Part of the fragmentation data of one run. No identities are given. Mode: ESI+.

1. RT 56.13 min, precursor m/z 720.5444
    701.930 1%
    647.647 1%
    580.624 3%
    579.658 100%
    578.670 30%
    577.738 11%
    185.110 4%
    184.130 29%

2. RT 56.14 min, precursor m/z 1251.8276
    1235.169 34%
    1234.534 87%
    1208.993 100%
    1207.943 99%
    1195.935 24%
    1193.992 48%
    1192.534 30%
    1170.361 26%
    1164.993 50%
    1145.964 31%
    1135.837 18%
    1132.612 21%
    1111.241 30%
    1070.733 25%
    1043.204 30%
    995.995 60%
    975.582 17%
    967.812 52%
    951.381 33%
    944.851 33%
    943.904 66%
    933.256 28%
    786.903 50%
    782.707 44%
    662.136 21%
    645.443 80%
    641.528 60%
    618.780 33%
    606.921 29%
    590.625 21%
    541.129 19%
    531.367 79%
    419.925 35%
    412.418 20%
    399.091 25%
    241.928 27%

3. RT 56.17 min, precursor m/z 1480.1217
    1464.253 2%
    1421.186 9%
    1420.201 3%
    1099.934 3%
    1028.917 3%
    954.993 3%
    945.878 9%
    944.841 11%
    944.050 6%
    941.978 2%
    787.842 6%
    776.720 6%
    775.835 11%
    774.825 14%
    762.748 57%
    761.757 89%
    760.731 100%
    756.717 3%
    748.877 10%
    746.752 22%
    745.622 5%
    744.806 6%
    734.753 27%
    733.795 15%
    732.823 10%
    731.703 3%
    720.752 76%
    719.691 80%
    718.626 65%
    707.809 4%
    692.817 4%
    651.776 2%
    589.585 3%
    577.641 14%
    496.502 4%
    378.265 3%

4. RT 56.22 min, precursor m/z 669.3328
    652.339 100%
    650.907 9%
    649.837 1%
    538.772 1%
    340.056 31%
    295.965 3%
    295.299 83%
    277.299 10%
    181.192 1%

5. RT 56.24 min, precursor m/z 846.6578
    758.193 4%
    744.317 4%
    709.487 3%
    663.538 4%
    591.533 68%
    570.335 3%
    539.115 3%
    533.412 3%
    330.142 3%
    311.283 5%
    310.282 13%
    309.279 16%
    283.251 5%
    282.250 18%
    281.247 16%
    265.254 5%
    259.933 4%
    246.087 10%
    196.074 5%
    185.076 5%
    184.073 100%
    168.851 3%
    158.117 11%
    146.982 4%
    120.905 4%
    95.085 6%
    92.021 3%

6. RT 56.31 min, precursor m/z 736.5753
    736.574 5%
    186.077 11%
    185.077 26%
    184.073 100%
    125.000 1%

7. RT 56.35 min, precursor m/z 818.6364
    801.884 4%
    800.912 6%
    775.650 4%
    761.903 2%
    760.780 66%
    759.736 10%
    741.818 1%
    736.600 1%
    730.879 3%
    687.613 2%
    686.656 2%
    678.243 3%
    677.638 100%
    652.517 1%
    635.723 2%
    633.780 4%
    598.678 1%
    564.794 2%
    563.638 2%
    558.700 2%
    552.378 2%
    534.557 2%
    520.480 3%
    508.539 2%
    506.514 2%
    505.461 3%
    504.469 4%
    492.874 1%
    488.574 2%
    479.491 2%
    428.963 1%
    309.163 2%
    184.006 55%

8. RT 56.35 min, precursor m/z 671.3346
    655.306 2%
    654.437 100%
    653.793 30%
    652.663 7%
    567.431 1%
    540.661 1%
    515.852 1%
    342.056 17%
    341.135 5%
    340.066 11%
    297.285 23%
    296.304 18%
    295.301 51%
    165.173 2%

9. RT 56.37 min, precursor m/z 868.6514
    852.962 8%
    851.855 25%
    850.786 100%
    836.816 35%
    832.855 6%
    819.682 11%
    810.802 87%
    809.699 29%
    808.868 49%
    783.842 11%
    750.479 8%
    737.501 30%
    727.864 22%
    705.894 8%
    692.550 8%
    686.661 7%
    685.441 20%
    683.768 98%
    627.700 9%
    613.690 59%
    612.790 26%
    611.721 12%
    586.601 6%
    508.489 12%
    504.510 30%
    482.474 14%
    480.458 13%
    479.406 18%
    478.456 12%
    445.445 6%
    385.422 11%
    311.293 9%
    309.264 34%
    307.285 8%
    305.283 16%
    246.130 13%

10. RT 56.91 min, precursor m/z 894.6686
    877.900 19%
    876.942 100%
    864.868 5%
    862.912 18%
    858.762 24%
    850.054 6%
    849.331 5%
    847.141 6%
    836.875 97%
    835.719 21%
    834.720 14%
    812.847 7%
    810.837 19%
    810.016 12%
    782.779 6%
    777.827 7%
    775.519 5%
    773.860 13%
    763.855 88%
    762.849 30%
    762.045 8%
    761.223 8%
    753.905 9%
    749.780 6%
    711.731 25%
    709.830 29%
    649.730 14%
    639.708 54%
    638.862 9%
    637.847 12%
    627.685 6%
    605.640 17%
    591.677 26%
    506.619 6%
    311.352 5%
    292.244 5%

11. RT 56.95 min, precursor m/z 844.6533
    827.930 14%
    826.953 29%
    814.863 3%
    801.897 4%
    801.119 3%
    798.456 4%
    797.062 4%
    788.232 4%
    786.807 100%
    785.784 17%
    785.043 3%
    745.679 3%
    722.823 3%
    716.793 3%
    711.505 3%
    703.750 36%
    688.585 3%
    682.968 3%
    661.541 3%
    659.731 9%
    655.834 3%
    635.531 3%
    620.451 3%
    614.613 3%
    599.720 3%
    589.753 9%
    588.766 6%
    587.648 4%
    580.620 3%
    567.375 3%
    506.526 3%
    505.523 5%
    504.653 6%
    473.671 3%
    415.155 3%
    184.071 5%

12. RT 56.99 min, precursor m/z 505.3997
    497.027 4%
    496.334 3%
    488.515 8%
    487.550 100%
    486.651 3%
    475.660 2%
    470.547 2%
    469.526 5%
    463.683 3%
    459.660 6%
    449.406 5%
    447.525 5%
    446.508 5%
    445.543 4%
    428.437 3%
    417.263 5%
    393.457 7%
    365.448 2%
    364.399 3%
    337.414 4%
    333.394 2%
    323.322 3%
    295.324 3%
    291.307 2%
    283.188 8%
    282.169 2%
    281.144 6%
    256.240 3%
    253.285 2%
    235.279 2%
    221.202 3%
    211.185 2%
    193.205 3%
    179.207 2%
    165.184 3%
    151.179 5%

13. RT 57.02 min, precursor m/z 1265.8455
    1230.005 28%
    1217.920 44%
    1207.301 25%
    1205.769 9%
    1204.333 38%
    1147.094 17%
    1129.561 30%
    1113.819 28%
    1080.560 22%
    1059.403 20%
    1056.333 9%
    1035.765 57%
    958.767 100%
    956.967 32%
    897.783 22%
    875.843 22%
    835.821 24%
    815.981 17%
    702.093 12%
    697.476 18%
    685.481 11%
    641.348 24%
    614.717 70%
    574.641 14%
    571.047 15%
    526.629 8%
    520.485 12%
    475.426 13%
    444.801 11%
    431.250 15%
    426.457 9%
    403.438 14%
    330.664 35%
    297.036 13%
    274.850 16%

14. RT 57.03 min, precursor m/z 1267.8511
    1250.431 100%
    1249.260 21%
    1236.129 54%
    1230.328 26%
    1228.913 25%
    1225.996 28%
    1223.167 42%
    1210.075 50%
    1168.660 18%
    1156.979 27%
    1112.075 24%
    1098.084 29%
    1094.112 27%
    1091.211 17%
    1080.377 21%
    1035.948 26%
    1009.814 27%
    1000.508 18%
    982.909 17%
    958.893 28%
    953.833 19%
    881.807 32%
    878.794 26%
    875.796 33%
    843.701 26%
    813.077 32%
    786.550 46%
    675.750 21%
    656.458 26%
    630.504 21%
    585.706 44%
    556.677 24%
    499.239 24%
    398.257 35%
    299.181 18%
    255.264 35%

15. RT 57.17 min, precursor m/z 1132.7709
    1115.029 100%
    1109.476 10%
    1096.814 19%
    1090.000 13%
    1088.906 29%
    1074.969 25%
    1073.818 13%
    1060.189 24%
    1059.174 22%
    1015.054 13%
    945.752 14%
    925.905 15%
    875.724 11%
    867.656 17%
    861.061 11%
    859.008 15%
    819.951 11%
    798.710 17%
    765.898 13%
    735.724 14%
    727.235 12%
    708.559 20%
    700.848 10%
    655.847 18%
    653.740 17%
    652.884 29%
    646.802 21%
    621.688 17%
    561.870 14%
    559.165 21%
    528.537 16%
    521.386 14%
    446.120 17%
    425.033 10%
    400.457 12%
    353.183 26%

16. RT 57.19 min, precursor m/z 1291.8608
    1274.105 33%
    1262.001 2%
    1249.412 4%
    1248.144 2%
    1235.016 2%
    1192.020 2%
    1152.706 2%
    1148.073 2%
    1105.882 2%
    1089.085 3%
    1061.993 2%
    1036.217 2%
    1033.695 1%
    1002.215 4%
    1000.945 91%
    999.984 100%
    998.903 52%
    997.978 24%
    984.818 2%
    984.038 3%
    983.159 2%
    968.315 2%
    952.064 2%
    938.952 2%
    907.938 2%
    820.892 2%
    810.906 3%
    801.650 2%
    787.885 2%
    764.863 2%
    742.482 2%
    738.266 2%
    708.696 2%
    671.506 2%
    670.295 2%
    640.355 4%

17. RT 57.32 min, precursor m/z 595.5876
    579.556 2%
    578.688 15%
    577.716 40%
    576.745 5%
    563.835 2%
    560.755 2%
    559.903 3%
    553.997 1%
    550.692 1%
    549.578 5%
    542.814 1%
    539.597 3%
    538.657 3%
    537.691 100%
    535.538 2%
    521.493 2%
    519.386 1%
    503.387 1%
    479.447 1%
    465.523 1%
    464.654 2%
    451.654 1%
    423.306 1%
    356.720 2%
    355.131 5%
    309.371 2%
    282.331 1%
    181.112 1%

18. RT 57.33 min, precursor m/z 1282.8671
    1266.131 10%
    1265.170 17%
    1237.462 28%
    1224.088 11%
    1223.199 21%
    1187.499 13%
    1174.061 16%
    1153.398 21%
    1079.845 19%
    1068.937 17%
    1068.316 12%
    1052.932 24%
    1051.746 10%
    1050.862 11%
    995.301 23%
    992.118 100%
    990.921 16%
    989.937 16%
    984.561 25%
    971.158 11%
    949.048 24%
    939.253 11%
    922.132 15%
    917.755 14%
    904.108 25%
    882.050 19%
    869.715 15%
    850.333 18%
    812.873 14%
    742.560 11%
    680.598 23%
    672.465 10%
    631.847 10%
    591.880 12%
    571.638 13%
    499.596 12%

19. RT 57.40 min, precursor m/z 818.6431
    801.734 4%
    800.804 13%
    800.093 2%
    786.443 1%
    783.831 3%
    782.911 1%
    775.690 17%
    774.698 3%
    760.781 6%
    759.648 21%
    758.664 4%
    704.383 1%
    695.733 2%
    678.583 2%
    677.741 28%
    676.624 2%
    635.639 2%
    633.691 39%
    632.684 2%
    563.667 2%
    552.450 2%
    550.476 15%
    508.517 4%
    504.531 1%
    184.014 100%

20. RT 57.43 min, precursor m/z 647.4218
    647.422 88%
    591.358 100%
    535.357 13%
    535.290 47%
    479.232 7%

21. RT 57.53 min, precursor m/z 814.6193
    797.777 1%
    796.821 5%
    771.602 14%
    756.751 2%
    755.644 22%
    754.757 4%
    727.777 2%
    716.759 3%
    691.715 1%
    673.632 6%
    634.926 1%
    631.681 2%
    630.530 2%
    629.699 85%
    628.776 2%
    627.795 1%
    607.664 2%
    550.549 1%
    207.964 1%
    186.023 10%
    185.009 27%
    184.044 100%

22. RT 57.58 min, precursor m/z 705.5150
    688.726 8%
    687.743 52%
    686.763 41%
    673.645 4%
    669.790 5%
    668.809 3%
    659.737 3%
    649.617 9%
    648.610 3%
    647.644 29%
    646.731 7%
    645.675 11%
    631.748 2%
    607.646 4%
    603.818 2%
    593.250 4%
    564.631 15%
    563.612 9%
    393.448 5%
    392.392 15%
    391.432 12%
    390.338 9%
    367.343 6%
    366.354 29%
    365.390 39%
    364.308 19%
    341.385 6%
    339.398 3%
    314.377 3%
    312.362 2%
    283.324 4%
    255.278 3%
    227.248 2%
    186.089 3%
    185.015 12%
    184.049 100%

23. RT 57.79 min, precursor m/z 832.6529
    832.653 3%
    773.504 8%
    649.515 49%
    627.534 8%
    489.235 2%
    415.038 2%
    359.027 2%
    355.070 7%
    341.305 3%
    299.062 3%
    285.010 1%
    281.051 2%
    246.089 18%
    239.094 2%
    225.042 1%
    221.084 3%
    184.073 100%
    149.045 2%
    146.982 24%
    124.999 3%
    104.107 1%

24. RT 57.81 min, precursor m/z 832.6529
    815.725 2%
    814.830 6%
    789.638 5%
    774.737 5%
    773.628 100%
    709.690 2%
    691.677 6%
    649.647 16%
    577.708 4%
    576.932 1%
    503.181 1%
    429.245 2%
    355.099 10%
    281.068 2%
    267.052 1%
    246.086 4%
    184.025 5%

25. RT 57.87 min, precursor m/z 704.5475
    686.724 35%
    685.707 4%
    563.651 24%
    394.485 1%
    393.438 2%
    392.372 11%
    391.390 16%
    390.365 10%
    367.272 2%
    366.337 63%
    365.340 100%
    364.359 67%
    341.386 16%
    340.382 24%
    339.365 17%
    315.393 2%
    314.321 3%
    267.318 1%
    184.087 5%

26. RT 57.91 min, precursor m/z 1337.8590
    1336.249 46%
    1320.519 100%
    1319.672 45%
    1316.086 78%
    1292.517 45%
    1281.833 31%
    1273.788 49%
    1264.007 55%
    1249.745 56%
    1239.086 41%
    1176.241 48%
    1159.627 26%
    1134.906 66%
    1102.538 24%
    1096.007 37%
    1081.750 72%
    1066.683 73%
    1056.816 64%
    1005.903 43%
    1004.333 33%
    1002.240 71%
    984.317 25%
    968.206 73%
    954.841 41%
    910.897 29%
    854.059 32%
    812.737 69%
    770.810 50%
    758.668 38%
    735.764 56%
    677.640 42%
    655.377 25%
    631.032 33%
    627.889 72%
    501.231 23%
    342.694 39%

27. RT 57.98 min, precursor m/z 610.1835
    489.055 2%
    418.995 9%
    415.037 10%
    400.985 12%
    373.081 2%
    359.029 1%
    355.070 100%
    344.976 6%
    339.038 2%
    326.966 1%
    299.062 25%
    285.010 37%
    283.263 3%
    281.051 13%
    268.978 1%
    266.999 4%
    239.095 18%
    225.043 3%
    221.084 28%
    167.055 6%
    149.045 18%

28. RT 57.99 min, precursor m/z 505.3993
    497.038 2%
    488.554 6%
    487.522 100%
    475.679 3%
    473.553 4%
    459.689 10%
    446.418 4%
    431.505 6%
    417.324 4%
    393.334 6%
    392.453 3%
    389.693 3%
    375.347 5%
    365.383 4%
    351.396 6%
    337.393 9%
    323.359 5%
    284.125 2%
    283.185 5%
    281.269 6%
    263.063 2%
    239.297 3%
    235.069 3%
    225.194 3%
    217.180 2%
    197.236 4%
    179.224 4%
    169.171 3%
    165.191 4%
    151.112 5%
    123.161 4%

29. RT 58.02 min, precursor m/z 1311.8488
    1294.180 100%
    1276.033 17%
    1252.465 37%
    1154.262 34%
    1104.325 37%
    1090.715 22%
    1055.860 32%
    1029.677 36%
    1021.030 19%
    1019.703 17%
    998.870 29%
    997.041 27%
    973.898 41%
    971.761 48%
    962.081 18%
    934.810 24%
    930.026 25%
    919.889 69%
    859.375 36%
    849.646 17%
    842.024 22%
    824.476 16%
    816.879 31%
    797.776 19%
    774.738 59%
    760.851 18%
    746.777 25%
    744.840 85%
    621.602 35%
    617.078 17%
    606.455 23%
    566.534 17%
    547.603 17%
    532.546 16%
    525.620 21%
    309.347 41%

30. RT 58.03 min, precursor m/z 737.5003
    696.037 1%
    591.539 2%
    511.420 1%
    481.672 1%
    394.368 4%
    368.352 100%
    340.322 2%
    328.322 2%
    311.295 10%
    309.282 2%
    186.077 15%
    185.077 21%
    184.073 54%
    166.159 1%
    146.982 11%
    125.000 2%
    123.117 19%
    116.107 12%
    102.091 3%
    95.086 2%

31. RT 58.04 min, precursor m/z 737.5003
    720.661 9%
    719.778 14%
    718.886 3%
    702.771 5%
    701.819 3%
    694.856 1%
    693.691 1%
    690.792 7%
    681.748 2%
    680.655 1%
    679.662 1%
    678.665 2%
    676.827 1%
    663.595 1%
    662.730 2%
    639.651 3%
    624.664 2%
    613.592 35%
    607.222 2%
    596.642 2%
    591.649 2%
    568.561 2%
    552.765 2%
    481.528 3%
    480.482 1%
    463.359 1%
    450.515 5%
    379.415 2%
    369.368 1%
    368.374 100%
    340.418 1%
    311.329 4%
    307.331 1%
    185.959 3%
    185.024 9%
    184.027 17%

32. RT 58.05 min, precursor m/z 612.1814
    491.054 4%
    420.992 10%
    419.997 3%
    418.997 3%
    417.035 12%
    416.038 3%
    415.035 4%
    402.983 14%
    401.984 4%
    400.983 4%
    357.068 100%
    356.070 40%
    355.070 63%
    346.975 5%
    344.975 3%
    301.059 16%
    300.062 8%
    299.062 20%
    287.007 20%
    286.010 11%
    285.010 28%
    283.048 9%
    282.052 4%
    281.051 10%
    266.999 2%
    241.091 7%
    240.095 7%
    239.095 20%
    225.043 3%
    223.080 12%
    222.085 8%
    221.084 29%
    167.055 7%
    151.042 5%
    150.043 3%
    149.045 25%

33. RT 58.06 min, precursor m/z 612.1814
    595.104 6%
    579.206 9%
    578.321 1%
    491.148 2%
    417.074 1%
    373.126 6%
    372.101 3%
    371.141 3%
    357.897 2%
    357.094 100%
    356.092 46%
    355.127 63%
    283.146 4%
    282.061 2%
    281.073 4%
    269.089 1%
    267.062 2%
    223.141 3%
    222.121 2%
    221.076 5%

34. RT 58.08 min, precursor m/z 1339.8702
    1322.207 100%
    1321.453 66%
    1308.035 21%
    1305.114 35%
    1304.227 18%
    1280.236 64%
    1263.242 31%
    1200.011 25%
    1198.386 25%
    1140.206 29%
    1138.725 37%
    1126.139 39%
    1083.859 27%
    1037.897 17%
    1022.133 17%
    1017.920 24%
    1002.640 28%
    973.684 20%
    963.627 36%
    913.081 20%
    894.131 40%
    883.064 35%
    855.954 32%
    811.061 43%
    808.829 42%
    774.779 54%
    772.872 64%
    771.875 17%
    760.241 15%
    757.787 29%
    737.867 23%
    712.286 24%
    704.789 95%
    694.237 34%
    648.805 21%
    415.087 18%

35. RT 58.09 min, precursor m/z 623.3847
    567.321 5%
    511.261 100%
    455.198 94%
    399.136 45%
    343.073 9%
    323.104 1%

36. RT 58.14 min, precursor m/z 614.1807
    422.991 10%
    420.994 7%
    419.032 10%
    417.035 8%
    404.980 12%
    403.983 6%
    402.983 9%
    359.065 61%
    358.068 48%
    357.068 100%
    356.071 27%
    355.070 24%
    346.974 7%
    303.056 7%
    302.060 6%
    301.059 24%
    300.062 9%
    299.062 10%
    289.005 8%
    288.007 11%
    287.007 37%
    286.010 12%
    285.010 17%
    283.048 12%
    282.052 5%
    281.051 6%
    241.092 16%
    240.096 8%
    239.095 13%
    223.081 23%
    222.085 10%
    221.084 21%
    169.052 5%
    167.055 9%
    151.042 12%
    149.045 27%

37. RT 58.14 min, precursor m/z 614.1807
    597.095 9%
    595.997 2%
    581.232 11%
    580.135 1%
    419.156 1%
    417.183 1%
    375.143 3%
    374.145 3%
    373.176 6%
    372.220 1%
    359.712 4%
    359.105 63%
    358.115 53%
    357.140 100%
    356.159 28%
    355.146 18%
    285.150 2%
    284.166 2%
    283.078 5%
    282.172 2%
    281.056 2%
    269.059 2%
    267.067 1%
    224.156 1%
    223.107 4%
    222.083 2%
    221.105 2%

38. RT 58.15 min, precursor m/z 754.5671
    736.714 40%
    735.740 6%
    711.657 5%
    695.612 4%
    614.660 1%
    613.657 71%
    395.438 1%
    394.352 57%
    393.369 100%
    392.403 66%
    391.427 3%
    390.380 2%
    389.380 1%
    366.339 3%
    365.315 6%
    364.295 4%
    363.329 16%
    362.336 26%
    361.375 15%

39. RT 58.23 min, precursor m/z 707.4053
    690.361 70%
    688.902 9%
    671.826 1%
    663.735 1%
    651.604 2%
    649.800 2%
    648.734 1%
    609.740 2%
    587.795 2%
    583.779 2%
    566.671 7%
    565.702 13%
    564.728 3%
    563.725 1%
    561.736 1%
    441.477 1%
    351.406 100%
    333.415 30%
    322.925 1%
    322.048 29%
    251.227 1%
    184.986 2%
    184.094 24%

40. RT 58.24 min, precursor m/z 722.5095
    705.697 5%
    704.968 2%
    704.000 1%
    663.531 25%
    661.737 1%
    607.622 2%
    598.696 8%
    482.481 2%
    186.067 3%
    185.007 19%
    184.053 100%

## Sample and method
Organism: Homo sapiens
Instrument: LTQ Orbitrap Velos
This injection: method: lipidomics LC-MS/MS, HSST3 column, positive mode; material: primary lung fibroblasts; time: 12 h; treatment: mock infection (control)
Data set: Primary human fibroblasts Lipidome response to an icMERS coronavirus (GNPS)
